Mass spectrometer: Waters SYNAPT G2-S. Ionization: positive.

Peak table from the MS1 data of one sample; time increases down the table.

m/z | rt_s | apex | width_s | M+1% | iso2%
159.060 | 55 | 2.1e2 | 2 | - | -
156.077 | 55 | 1.3e2 | 5 | - | -
210.112 | 56 | 1.7e2 | 2 | - | -
126.023 | 56 | 2.1e2 | 3 | - | -
219.058 | 56 | 1.7e2 | 2 | - | -
170.128 | 56 | 1.2e2 | 3 | - | -
170.096 | 56 | 1.9e2 | 3 | - | -
177.126 | 57 | 1.4e2 | 5 | - | -
128.953 | 58 | 3.1e2 | 1 | - | -
164.129 | 58 | 1.2e2 | 1 | - | -
214.954 | 58 | 2.3e2 | 1 | - | -
156.078 | 58 | 1.6e2 | 1 | - | -
429.042 | 58 | 1.3e2 | 3 | - | -
142.034 | 58 | 1.0e2 | 2 | - | -
125.024 | 58 | 1.4e2 | 2 | - | -
102.968 | 59 | 1.1e2 | 1 | - | -
143.019 | 59 | 1.0e2 | 2 | - | -
507.995 | 59 | 4.0e2 | 2 | - | -
150.112 | 59 | 3.0e2 | 1 | - | -
157.043 | 59 | 2.8e2 | 1 | - | -
660.863 | 59 | 1.2e2 | 2 | - | -
450.021 | 59 | 9.6e1 | 1 | - | -
838.088 | 59 | 1.6e2 | 1 | - | -
281.101 | 59 | 1.1e2 | 4 | - | -
140.002 | 59 | 2.9e2 | 2 | - | -
309.112 | 59 | 2.2e2 | 3 | - | -
181.109 | 59 | 1.4e2 | 2 | - | -
121.039 | 59 | 1.1e2 | 2 | - | -
709.096 | 59 | 2.6e2 | 2 | - | -
384.561 | 59 | 2.5e2 | 2 | - | -
136.931 | 60 | 1.7e2 | 1 | - | -
768.124 | 60 | 2.5e2 | 2 | - | -
161.096 | 60 | 2.2e2 | 2 | - | -
199.179 | 60 | 1.8e2 | 1 | - | -
187.126 | 60 | 1.7e2 | 1 | - | -
261.127 | 60 | 9.5e1 | 4 | - | -
179.106 | 60 | 1.3e2 | 2 | - | -
157.044 | 60 | 3.0e2 | 1 | - | -
207.042 | 60 | 2.4e2 | 3 | - | -
838.083 | 60 | 1.5e2 | 1 | - | -
